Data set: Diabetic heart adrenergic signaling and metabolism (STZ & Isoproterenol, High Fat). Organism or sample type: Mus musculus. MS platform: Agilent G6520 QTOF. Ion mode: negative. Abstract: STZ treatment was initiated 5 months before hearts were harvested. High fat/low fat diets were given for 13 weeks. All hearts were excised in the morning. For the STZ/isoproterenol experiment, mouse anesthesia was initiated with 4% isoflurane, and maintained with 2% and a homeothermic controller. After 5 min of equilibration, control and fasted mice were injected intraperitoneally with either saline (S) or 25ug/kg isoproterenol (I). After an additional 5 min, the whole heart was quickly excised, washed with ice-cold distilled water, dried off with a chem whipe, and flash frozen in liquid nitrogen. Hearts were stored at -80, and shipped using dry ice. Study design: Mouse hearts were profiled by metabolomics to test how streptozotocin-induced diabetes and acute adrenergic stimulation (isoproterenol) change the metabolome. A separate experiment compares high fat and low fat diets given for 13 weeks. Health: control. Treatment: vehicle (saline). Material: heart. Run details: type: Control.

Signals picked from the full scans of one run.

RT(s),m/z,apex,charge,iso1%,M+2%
558,183.008,1.3e3,-,-,-
558,891.044,1.0e3,-,-,-
558,657.556,9.5e2,-,-,-
558,358.065,8.6e2,-,-,-
558,1001.132,8.4e2,-,-,-
558,782.955,8.1e2,-,-,-
559,628.140,3.4e3,-,-,-
559,688.094,1.6e3,-,-,-
559,750.517,1.3e3,-,-,-
559,682.566,1.1e3,-,-,-
559,854.142,1.1e3,-,-,-
559,443.111,1.0e3,-,-,-
559,1066.023,8.0e2,-,-,-
560,576.006,3.2e3,-,-,-
560,407.960,3.0e3,-,-,-
560,520.047,2.8e3,-,-,-
560,409.957,2.1e3,-,-,-
560,329.073,1.3e3,-,-,-
560,708.091,1.2e3,-,-,-
560,796.184,1.1e3,-,-,-
560,790.508,1.1e3,-,-,-
560,668.549,8.8e2,-,-,-
560,777.534,8.6e2,-,-,-
561,342.125,4.4e3,-,-,-
561,503.127,4.3e3,1,26,-
561,482.142,2.4e3,-,-,-
561,541.100,2.3e3,-,-,-
561,129.036,1.7e3,-,-,-
561,400.082,1.2e3,-,-,-
561,635.960,1.1e3,-,-,-
561,542.025,9.8e2,-,-,-
561,308.017,9.2e2,-,-,-
561,804.007,9.1e2,-,-,-
561,767.101,8.4e2,-,-,-
562,656.552,2.1e3,-,-,-
562,649.196,2.0e3,-,-,-
562,519.062,1.4e3,-,-,-
562,132.078,1.4e3,-,-,-
562,540.101,1.4e3,-,-,-
562,379.028,1.2e3,-,-,-
562,765.107,1.1e3,-,-,-
562,467.913,1.0e3,-,-,-
562,364.106,1.0e3,-,-,-
562,699.452,9.5e2,-,-,-
562,912.096,9.4e2,-,-,-
562,442.114,8.7e2,-,-,-
563,429.013,4.0e3,1,19,75
563,525.110,2.5e3,1,25,-
563,597.061,2.5e3,-,-,-
563,979.625,2.4e3,-,-,-
563,599.057,2.0e3,-,-,-
563,504.056,1.7e3,-,-,-
563,232.037,1.7e3,-,-,-
563,707.150,1.6e3,-,-,-
563,746.050,1.5e3,-,-,-
563,395.090,1.3e3,-,-,-
563,671.173,1.3e3,-,-,-
563,563.080,1.2e3,-,-,-
563,914.101,8.2e2,-,-,-
563,542.095,8.1e2,-,-,-
564,561.085,2.4e3,-,-,-
564,260.967,2.1e3,-,-,-
564,598.476,1.9e3,-,-,-
564,395.035,1.9e3,-,-,-
564,807.968,1.4e3,-,-,-
564,729.130,1.3e3,-,-,-
564,465.918,1.1e3,-,-,-
564,893.044,9.7e2,-,-,-
565,540.030,2.2e3,-,-,-
565,744.054,1.6e3,-,-,-
565,486.971,1.5e3,-,-,-
565,262.966,1.4e3,-,-,-
565,263.016,1.4e3,-,-,-
565,172.052,1.4e3,-,-,-
565,657.015,1.2e3,-,-,-
565,633.961,1.2e3,-,-,-
565,374.049,9.7e2,-,-,-
565,483.072,9.2e2,-,-,-
565,1159.957,9.2e2,-,-,-
565,126.987,9.1e2,-,-,-
565,253.206,8.2e2,-,-,-
566,397.054,2.7e3,-,-,-
566,204.014,2.4e3,-,-,-
566,150.010,1.8e3,-,-,-
566,488.966,1.3e3,-,-,-
566,583.064,1.2e3,-,-,-
567,415.019,2.9e3,1,15,46
567,102.051,2.1e3,-,-,-
567,547.084,1.5e3,-,-,-
567,271.983,1.3e3,-,-,-
567,411.970,1.2e3,-,-,-
567,912.540,9.0e2,-,-,-
568,619.040,1.2e3,-,-,-
568,959.939,1.0e3,-,-,-
569,264.984,3.6e3,-,-,-
569,226.989,3.2e3,-,-,-
569,463.025,1.7e3,-,-,-
569,282.949,1.6e3,-,-,-
569,452.994,1.5e3,-,-,-
569,266.981,1.2e3,-,-,-
569,373.984,9.9e2,-,-,-
569,562.011,9.4e2,-,-,-
569,351.000,9.4e2,-,-,-
569,715.238,9.3e2,-,-,-
569,149.025,9.1e2,-,-,-
569,597.991,8.5e2,-,-,-
570,450.994,2.1e3,-,-,-
570,455.009,1.9e3,-,-,-
570,306.985,1.1e3,-,-,-
570,758.273,1.0e3,1,53,-
570,474.973,8.3e2,-,-,-
571,520.987,1.7e3,-,-,-
571,429.941,1.3e3,-,-,-
571,658.551,1.0e3,-,-,-
571,737.220,9.5e2,-,-,-
571,560.974,8.9e2,-,-,-
571,828.963,8.6e2,-,-,-
571,406.140,8.4e2,-,-,-
572,312.987,3.4e3,-,-,-
572,371.985,2.5e3,-,-,-
572,204.054,1.1e3,-,-,-
572,503.015,1.1e3,-,-,-
572,428.902,8.8e2,-,-,-
572,612.216,8.5e2,-,-,-
572,285.084,8.4e2,-,-,-
573,378.957,2.2e3,-,-,-
573,411.977,1.2e3,-,-,-
573,472.975,1.2e3,-,-,-
573,322.942,1.1e3,-,-,-
573,648.185,1.1e3,-,-,-
573,390.907,1.1e3,-,-,-
573,284.946,8.3e2,-,-,-
574,370.945,2.1e3,-,-,-
574,481.216,1.3e3,-,-,-
574,469.924,1.1e3,-,-,-
574,574.471,1.0e3,-,-,-
574,991.922,9.9e2,-,-,-
574,896.562,9.5e2,-,-,-
574,123.023,8.5e2,-,-,-
574,324.938,8.1e2,-,-,-
575,103.035,2.6e3,-,-,-
575,280.224,2.0e3,-,-,-
575,248.960,1.1e3,-,-,-
575,289.037,1.0e3,-,-,-
575,612.209,9.8e2,-,-,-
575,446.865,8.2e2,-,-,-
576,405.140,2.2e3,-,-,-
576,335.922,1.5e3,-,-,-
576,372.950,8.6e2,-,-,-
576,819.540,8.1e2,-,-,-
576,517.939,8.1e2,-,-,-
577,330.954,3.8e3,-,-,-
577,388.909,1.7e3,-,-,-
577,332.950,1.3e3,-,-,-
577,626.204,1.2e3,-,-,-
577,418.949,1.1e3,-,-,-
577,459.980,8.9e2,-,-,-
577,233.035,8.7e2,-,-,-
577,138.935,8.0e2,-,-,-
578,138.048,2.1e3,-,-,-
578,428.897,1.0e3,-,-,-
578,599.210,8.6e2,-,-,-
579,180.998,1.8e3,-,-,-
579,350.001,1.5e3,-,-,-
579,327.219,1.4e3,-,-,-
579,807.962,1.2e3,-,-,-
579,494.871,9.9e2,-,-,-
579,98.946,8.4e2,-,-,-
580,465.105,1.1e3,-,-,-
580,375.912,9.7e2,-,-,-
580,476.904,9.6e2,-,-,-
580,637.183,8.2e2,-,-,-
581,429.109,1.9e3,-,-,-
581,546.263,1.9e3,-,-,-
581,393.879,1.8e3,-,-,-
581,436.915,1.8e3,-,-,-
581,159.094,1.1e3,-,-,-
581,204.904,1.0e3,-,-,-
582,204.960,1.8e3,-,-,-
582,269.953,1.7e3,-,-,-
582,288.877,1.3e3,-,-,-
582,229.960,1.2e3,-,-,-
582,428.900,1.1e3,-,-,-
582,406.142,9.2e2,-,-,-
582,354.845,8.9e2,-,-,-
582,289.046,8.8e2,-,-,-
582,433.870,8.7e2,-,-,-
583,248.884,2.2e3,-,-,-
583,525.283,1.9e3,1,32,-
583,329.912,1.3e3,-,-,-
583,832.532,9.6e2,-,-,-
583,484.918,9.2e2,-,-,-
584,198.954,1.6e3,-,-,-
584,790.494,1.5e3,-,-,-
584,182.915,1.3e3,-,-,-
584,458.810,9.6e2,-,-,-
584,801.445,8.0e2,-,-,-
585,116.961,3.4e3,-,-,-
585,176.974,3.2e3,-,-,-
585,327.909,1.8e3,-,-,-
